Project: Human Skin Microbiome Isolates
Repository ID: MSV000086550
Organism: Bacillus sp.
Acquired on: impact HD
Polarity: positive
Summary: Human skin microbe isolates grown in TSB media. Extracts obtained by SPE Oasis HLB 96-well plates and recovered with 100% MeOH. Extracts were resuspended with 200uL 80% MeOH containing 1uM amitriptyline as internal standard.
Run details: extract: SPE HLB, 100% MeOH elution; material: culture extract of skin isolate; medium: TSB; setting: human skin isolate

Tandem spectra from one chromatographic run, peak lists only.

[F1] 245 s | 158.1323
130.0404 (I=100)
92.9913 (I=26)
143.0503 (I=23)
112.0018 (I=21)
132.0568 (I=19)
115.0288 (I=17)
117.0301 (I=17)
112.9652 (I=11)
142.0443 (I=10)
83.9830 (I=8)
91.0238 (I=8)
148.9947 (I=7)
130.9769 (I=7)
103.0281 (I=6)
82.9480 (I=6)
116.0238 (I=6)
102.9957 (I=6)
101.9964 (I=5)

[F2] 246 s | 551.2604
280.1324 (I=100)
308.1294 (I=30)
281.1344 (I=19)
244.1142 (I=12)
549.3748 (I=10)
213.0493 (I=9)
229.1399 (I=8)
309.1312 (I=8)
147.0532 (I=5)
185.0523 (I=4)
548.3603 (I=3)
211.1271 (I=3)
183.1321 (I=3)
264.1014 (I=3)
120.0551 (I=2)
70.0326 (I=2)
136.0528 (I=2)
245.1173 (I=2)
227.0897 (I=2)

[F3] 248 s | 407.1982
407.1976 (I=100)
351.1336 (I=16)
352.1342 (I=3)
405.2199 (I=1)
405.2570 (I=1)
308.1108 (I=1)
263.0704 (I=1)
120.0542 (I=1)
244.0244 (I=1)
350.1216 (I=1)
170.0353 (I=1)
171.0440 (I=1)
129.0774 (I=1)
202.0277 (I=1)
264.0719 (I=1)

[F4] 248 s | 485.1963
485.1960 (I=100)
295.1037 (I=85)
299.0988 (I=58)
381.1445 (I=49)
209.0611 (I=33)
213.0563 (I=31)
195.0447 (I=28)
281.0874 (I=21)
385.1391 (I=21)
382.1492 (I=12)
296.1061 (I=12)
300.1023 (I=11)
280.1325 (I=9)
210.0680 (I=4)
386.1439 (I=3)
483.2539 (I=3)
127.0118 (I=3)
196.0488 (I=3)
129.0766 (I=2)
214.0619 (I=2)
70.0325 (I=2)
282.0929 (I=2)
297.1131 (I=2)
120.0556 (I=2)
281.1369 (I=2)
403.2321 (I=2)

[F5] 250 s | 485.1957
485.1955 (I=100)
295.1039 (I=84)
299.0981 (I=52)
381.1432 (I=50)
195.0437 (I=34)
209.0630 (I=32)
213.0542 (I=29)
314.1177 (I=29)
296.1011 (I=17)
300.1027 (I=17)
385.1428 (I=15)
281.0868 (I=13)
116.0446 (I=12)
238.0817 (I=11)
110.0448 (I=10)
120.0546 (I=10)
129.0779 (I=9)
86.0661 (I=9)
70.0313 (I=9)
254.1400 (I=8)
84.0505 (I=8)
185.0522 (I=7)
382.1533 (I=7)
155.0596 (I=7)
113.0309 (I=7)
136.0544 (I=7)
280.1299 (I=7)
153.0790 (I=7)
217.1203 (I=6)
396.2092 (I=6)
183.1292 (I=6)
197.1108 (I=6)
108.9981 (I=5)
134.0341 (I=5)
315.1195 (I=5)
229.1401 (I=5)

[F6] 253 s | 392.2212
113.0327 (I=100)
171.0424 (I=13)
114.0366 (I=8)
245.0634 (I=3)
69.0009 (I=2)
390.2148 (I=2)

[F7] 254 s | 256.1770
116.0442 (I=100)
70.0320 (I=47)
81.0389 (I=25)
123.0912 (I=23)
148.9892 (I=7)
130.9764 (I=6)
95.0569 (I=5)
195.0921 (I=3)
254.1382 (I=3)
117.0434 (I=3)
79.0241 (I=2)
97.0718 (I=2)
155.0376 (I=2)
107.0578 (I=2)
211.0737 (I=2)
82.0428 (I=2)
167.0009 (I=2)

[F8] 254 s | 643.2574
643.2568 (I=100)
367.1297 (I=38)
281.0869 (I=32)
385.1395 (I=23)
453.1673 (I=19)
471.1784 (I=13)
299.0986 (I=12)
539.2069 (I=11)
195.0440 (I=10)
557.2175 (I=10)
391.2016 (I=7)
282.0921 (I=6)
213.0585 (I=6)
368.1318 (I=5)
454.1726 (I=4)
386.1431 (I=3)
169.1118 (I=3)
472.1858 (I=3)
540.2148 (I=3)
229.1383 (I=3)
558.2282 (I=3)
197.1113 (I=3)
70.0308 (I=2)
300.1010 (I=2)
129.0783 (I=2)
280.1325 (I=2)
116.0443 (I=2)
86.0659 (I=2)
193.0799 (I=2)
120.0554 (I=2)
211.1270 (I=2)
244.1159 (I=2)
263.1244 (I=2)
196.0469 (I=1)
266.1133 (I=1)
171.0575 (I=1)

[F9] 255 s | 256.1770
116.0443 (I=100)
70.0323 (I=59)
81.0388 (I=30)
123.0912 (I=11)
117.0462 (I=6)
130.9769 (I=5)
71.0340 (I=4)
148.9899 (I=3)
195.0919 (I=3)
79.0220 (I=2)
67.0203 (I=2)

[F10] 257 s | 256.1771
116.0442 (I=100)
70.0322 (I=58)
81.0388 (I=32)
123.0920 (I=12)
117.0481 (I=7)
79.0232 (I=4)
130.9770 (I=4)
67.0215 (I=4)
95.0557 (I=4)
124.0933 (I=2)
167.0032 (I=2)

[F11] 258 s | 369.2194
175.0916 (I=100)
221.1011 (I=68)
84.9978 (I=34)
161.0741 (I=29)
278.1597 (I=17)
203.0887 (I=17)
193.1037 (I=15)
351.2077 (I=14)
176.0946 (I=14)
133.0784 (I=13)
254.1056 (I=11)
147.0948 (I=11)
208.0956 (I=10)
188.0640 (I=9)
160.0666 (I=9)
222.1035 (I=9)
137.0352 (I=8)
179.0859 (I=7)
273.1205 (I=6)
352.2069 (I=6)
165.0345 (I=5)
162.0779 (I=5)
129.0769 (I=5)
146.0759 (I=5)
157.0793 (I=4)
91.0249 (I=4)
86.0662 (I=4)
123.0198 (I=4)
143.0616 (I=4)
148.9893 (I=4)
133.0441 (I=4)
220.1168 (I=3)
120.0538 (I=3)
107.0576 (I=3)
119.0597 (I=3)
137.0711 (I=3)

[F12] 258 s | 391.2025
391.2027 (I=100)
389.2122 (I=24)
373.1739 (I=6)
209.0460 (I=6)
171.0435 (I=4)
177.1098 (I=2)
239.9996 (I=2)
375.1723 (I=1)
70.0319 (I=1)
113.0317 (I=1)
374.1796 (I=1)
258.0067 (I=1)
179.0882 (I=1)
84.0508 (I=1)
91.0237 (I=1)
107.0609 (I=1)
149.0718 (I=1)
138.9983 (I=1)
148.9888 (I=1)
131.0598 (I=1)
110.0440 (I=1)
105.0421 (I=1)
352.1273 (I=1)
130.9757 (I=1)
210.0526 (I=1)
229.0572 (I=1)
341.1547 (I=1)
161.1076 (I=1)
223.0351 (I=1)
261.0468 (I=1)
120.0539 (I=1)
140.0416 (I=1)
180.0931 (I=1)
221.0221 (I=1)
287.0613 (I=1)
371.2061 (I=1)

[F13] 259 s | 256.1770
116.0441 (I=100)
70.0317 (I=70)
81.0389 (I=40)
123.0912 (I=19)
130.9759 (I=14)
148.9895 (I=14)
105.0424 (I=8)
71.0358 (I=6)
92.9905 (I=6)
211.0316 (I=5)
112.9644 (I=5)
79.0246 (I=5)
229.0454 (I=5)
134.9671 (I=4)
166.0758 (I=4)
155.0363 (I=4)
195.0947 (I=4)

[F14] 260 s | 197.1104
154.0519 (I=100)
124.0870 (I=63)
98.0316 (I=57)
197.1099 (I=55)
70.0326 (I=50)
169.1133 (I=32)
141.1144 (I=26)
153.0428 (I=19)
72.0473 (I=14)
137.0471 (I=12)
155.0530 (I=9)
149.0858 (I=9)
99.0344 (I=6)
100.0466 (I=6)
134.9814 (I=5)

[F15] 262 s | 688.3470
335.1414 (I=100)
183.1300 (I=65)
363.1372 (I=57)
211.1270 (I=51)
268.0593 (I=31)
336.1437 (I=23)
326.1975 (I=21)
460.1912 (I=14)
364.1406 (I=14)
116.0443 (I=14)
229.1399 (I=9)
184.1330 (I=8)
212.1301 (I=7)
70.0321 (I=7)
269.0632 (I=6)
250.0480 (I=6)
327.1990 (I=4)
573.2805 (I=4)
337.1497 (I=3)
461.1942 (I=3)
377.2109 (I=2)
365.1465 (I=2)

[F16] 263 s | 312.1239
185.0520 (I=100)
167.0398 (I=56)
266.1158 (I=46)
213.0487 (I=26)
248.1042 (I=16)
186.0548 (I=11)
267.1187 (I=8)
168.0436 (I=7)
195.0370 (I=6)
181.0567 (I=4)
295.0493 (I=4)
140.0264 (I=4)
214.0524 (I=3)
194.0531 (I=3)
249.1059 (I=2)

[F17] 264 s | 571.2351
571.2347 (I=100)
381.1446 (I=39)
295.1039 (I=37)
299.0988 (I=27)
467.1845 (I=26)
385.1398 (I=26)
281.0879 (I=25)
209.0619 (I=15)
195.0444 (I=15)
213.0555 (I=11)
471.1796 (I=11)
382.1494 (I=8)
468.1879 (I=7)
296.1076 (I=7)
367.1259 (I=6)
300.1021 (I=6)
386.1421 (I=5)
282.0923 (I=4)
472.1819 (I=3)
368.1315 (I=2)
280.1303 (I=2)
196.0487 (I=1)
136.0540 (I=1)
297.1070 (I=1)
155.0588 (I=1)
183.1304 (I=1)
387.1438 (I=1)
70.0315 (I=1)
129.0758 (I=1)
120.0568 (I=1)
383.1487 (I=1)
127.0102 (I=1)

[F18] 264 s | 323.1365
323.1365 (I=100)
251.1108 (I=25)
98.9568 (I=6)
187.0079 (I=4)
162.1050 (I=4)
233.0177 (I=4)
163.0927 (I=3)
211.0623 (I=3)
321.1927 (I=3)
193.1001 (I=3)
130.9762 (I=3)
167.0023 (I=2)
173.1105 (I=2)
133.0437 (I=2)
105.0419 (I=2)
144.0226 (I=2)
109.0739 (I=2)
91.0248 (I=2)
120.0618 (I=2)

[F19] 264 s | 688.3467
335.1411 (I=100)
211.1278 (I=54)
183.1294 (I=51)
363.1367 (I=51)
268.0591 (I=28)
336.1435 (I=20)
326.1981 (I=15)
116.0435 (I=12)
364.1389 (I=11)
70.0315 (I=11)
460.1954 (I=10)
212.1312 (I=7)
229.1388 (I=7)
184.1328 (I=5)
263.1239 (I=5)
327.2011 (I=5)
155.0587 (I=5)
365.1446 (I=4)
377.2080 (I=4)
120.0562 (I=4)
129.0765 (I=4)
269.0598 (I=4)
461.1949 (I=4)
226.1383 (I=3)
579.2786 (I=3)
86.0655 (I=3)
389.2131 (I=3)
250.0458 (I=3)
279.0782 (I=3)
171.0553 (I=2)
177.0697 (I=2)
244.1174 (I=2)
573.2837 (I=2)
685.3719 (I=2)
283.1393 (I=2)
267.0746 (I=2)

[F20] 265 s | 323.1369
323.1362 (I=100)
251.1111 (I=39)
187.0086 (I=4)
252.1130 (I=3)
148.9890 (I=3)
321.1935 (I=3)
205.0190 (I=2)
165.0729 (I=2)
193.0654 (I=2)
167.0455 (I=2)
98.9549 (I=2)
151.0534 (I=2)
130.9766 (I=2)
93.0402 (I=1)
120.0550 (I=1)
228.9649 (I=1)
95.0185 (I=1)
112.0014 (I=1)

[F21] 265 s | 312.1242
185.0518 (I=100)
167.0393 (I=55)
266.1156 (I=52)
213.0489 (I=29)
248.1028 (I=17)
186.0549 (I=13)
195.0369 (I=9)
267.1188 (I=9)
168.0423 (I=7)
295.0489 (I=6)
194.0527 (I=4)
249.1045 (I=4)
181.0553 (I=3)
298.0372 (I=2)
214.0550 (I=2)
312.1229 (I=2)

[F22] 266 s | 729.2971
729.2956 (I=100)
367.1283 (I=25)
281.0880 (I=21)
453.1685 (I=20)
539.2081 (I=13)
385.1411 (I=12)
471.1794 (I=12)
374.1537 (I=10)
557.2179 (I=8)
625.2494 (I=8)
211.1285 (I=7)
299.0967 (I=6)
643.2575 (I=6)
195.0445 (I=6)
402.1489 (I=5)
454.1723 (I=5)
368.1328 (I=5)
540.2084 (I=4)
183.1292 (I=4)
282.0914 (I=3)
375.1573 (I=3)
472.1815 (I=3)
326.1965 (I=2)
644.2585 (I=2)
213.0594 (I=2)
626.2501 (I=2)
403.1483 (I=2)
386.1429 (I=2)
558.2299 (I=2)
499.2057 (I=2)
229.1396 (I=2)
300.1065 (I=2)
129.0785 (I=1)
116.0442 (I=1)
455.1752 (I=1)
307.0738 (I=1)

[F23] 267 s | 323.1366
323.1359 (I=100)
251.1119 (I=45)
252.1147 (I=6)
165.0701 (I=5)
187.0095 (I=4)
321.2281 (I=4)
130.9767 (I=4)
211.0623 (I=3)
86.0656 (I=3)
148.9891 (I=3)
217.0450 (I=3)
321.1926 (I=3)
167.0416 (I=2)
185.0562 (I=2)
98.9536 (I=2)
151.0520 (I=2)
221.1796 (I=2)

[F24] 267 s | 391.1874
391.1874 (I=100)
374.1839 (I=75)
359.1597 (I=32)
211.0620 (I=25)
375.1868 (I=22)
335.1222 (I=19)
360.1637 (I=9)
318.1191 (I=8)
227.0578 (I=7)
376.1832 (I=4)
154.9941 (I=4)
336.1249 (I=4)
212.0651 (I=4)
303.0941 (I=2)
195.0665 (I=2)
181.0482 (I=2)
319.1199 (I=2)
210.0544 (I=2)
361.1573 (I=2)
126.9968 (I=2)
179.0328 (I=2)
195.0294 (I=2)

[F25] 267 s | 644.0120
391.1862 (I=100)
413.1694 (I=31)
392.1942 (I=18)
644.0115 (I=16)
70.0317 (I=12)
129.0785 (I=10)
414.1708 (I=10)
431.1790 (I=9)
641.3479 (I=7)
120.0543 (I=6)
263.1277 (I=6)
86.0656 (I=6)
415.1656 (I=6)
155.0580 (I=6)
227.0842 (I=6)
143.0974 (I=5)
432.1819 (I=5)
534.5901 (I=5)
393.1989 (I=5)
251.1048 (I=5)
622.0330 (I=5)
136.0501 (I=4)
251.1438 (I=4)
298.1045 (I=4)
374.1852 (I=4)
360.1836 (I=4)
435.1507 (I=4)
501.1280 (I=4)
351.1694 (I=4)
293.1539 (I=4)
487.2072 (I=4)
171.0582 (I=4)
217.1197 (I=4)
335.2070 (I=4)
245.1133 (I=3)
363.0431 (I=3)

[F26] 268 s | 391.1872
391.1874 (I=100)
374.1838 (I=90)
359.1599 (I=46)
211.0616 (I=29)
375.1872 (I=26)
335.1218 (I=20)
360.1628 (I=12)
318.1176 (I=12)
227.0581 (I=7)
376.1839 (I=6)
154.9943 (I=6)
336.1252 (I=4)
212.0652 (I=4)
303.0945 (I=4)
195.0656 (I=3)
181.0490 (I=3)
195.0296 (I=3)
210.0532 (I=3)
126.9959 (I=3)
319.1217 (I=3)
179.0325 (I=2)
361.1594 (I=2)
147.0577 (I=2)
165.0692 (I=2)
170.9905 (I=2)
167.0311 (I=2)

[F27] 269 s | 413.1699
413.1697 (I=100)
266.1154 (I=71)
154.9883 (I=18)
267.1168 (I=15)
185.0519 (I=14)
213.0478 (I=11)
195.0359 (I=6)
391.1879 (I=6)
248.1036 (I=6)
167.0382 (I=5)
129.0789 (I=5)
98.9539 (I=4)
136.0515 (I=4)
130.9768 (I=4)
197.0029 (I=4)
148.9897 (I=4)
171.0429 (I=4)
153.0793 (I=3)
398.0568 (I=3)
325.1577 (I=3)
411.1387 (I=3)
411.2557 (I=3)
84.0484 (I=3)
181.0673 (I=2)
374.1854 (I=2)
120.0556 (I=2)
197.1070 (I=2)
321.1273 (I=2)
280.1793 (I=2)
214.0416 (I=2)
294.1124 (I=2)
86.0659 (I=2)
130.0240 (I=2)
283.1376 (I=2)
392.1874 (I=2)
103.0252 (I=2)

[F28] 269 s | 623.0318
623.0319 (I=100)
540.0037 (I=92)
477.9858 (I=34)
558.0139 (I=31)
455.9837 (I=18)
475.9897 (I=17)
393.9639 (I=17)
413.9713 (I=12)
415.9669 (I=11)
541.0069 (I=9)
331.9450 (I=8)
351.9505 (I=8)
289.9319 (I=6)
457.9794 (I=5)
478.9864 (I=4)
413.1708 (I=4)
621.4171 (I=4)
353.9479 (I=4)
290.9153 (I=4)

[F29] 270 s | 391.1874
391.1873 (I=100)
374.1838 (I=92)
359.1598 (I=51)
211.0620 (I=31)
375.1872 (I=25)
335.1221 (I=21)
360.1628 (I=13)
318.1184 (I=12)
227.0577 (I=8)
154.9941 (I=6)
376.1849 (I=6)
303.0945 (I=5)
336.1263 (I=5)
212.0655 (I=4)
195.0295 (I=4)
195.0653 (I=4)
361.1607 (I=4)
181.0492 (I=3)
165.0708 (I=3)
147.0575 (I=3)
210.0539 (I=3)
319.1216 (I=3)
167.0323 (I=2)
126.9965 (I=2)
179.0317 (I=2)
209.0463 (I=2)
138.9977 (I=2)
279.0562 (I=2)
152.9785 (I=2)

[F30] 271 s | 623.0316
623.0320 (I=100)
540.0046 (I=95)
477.9857 (I=38)
558.0157 (I=30)
475.9909 (I=22)
393.9652 (I=21)
455.9831 (I=21)
415.9668 (I=13)
413.9716 (I=12)
331.9437 (I=10)
541.0078 (I=9)
351.9532 (I=8)
289.9315 (I=7)
457.9794 (I=6)
373.9575 (I=5)
353.9479 (I=5)
269.9244 (I=4)
291.9282 (I=4)
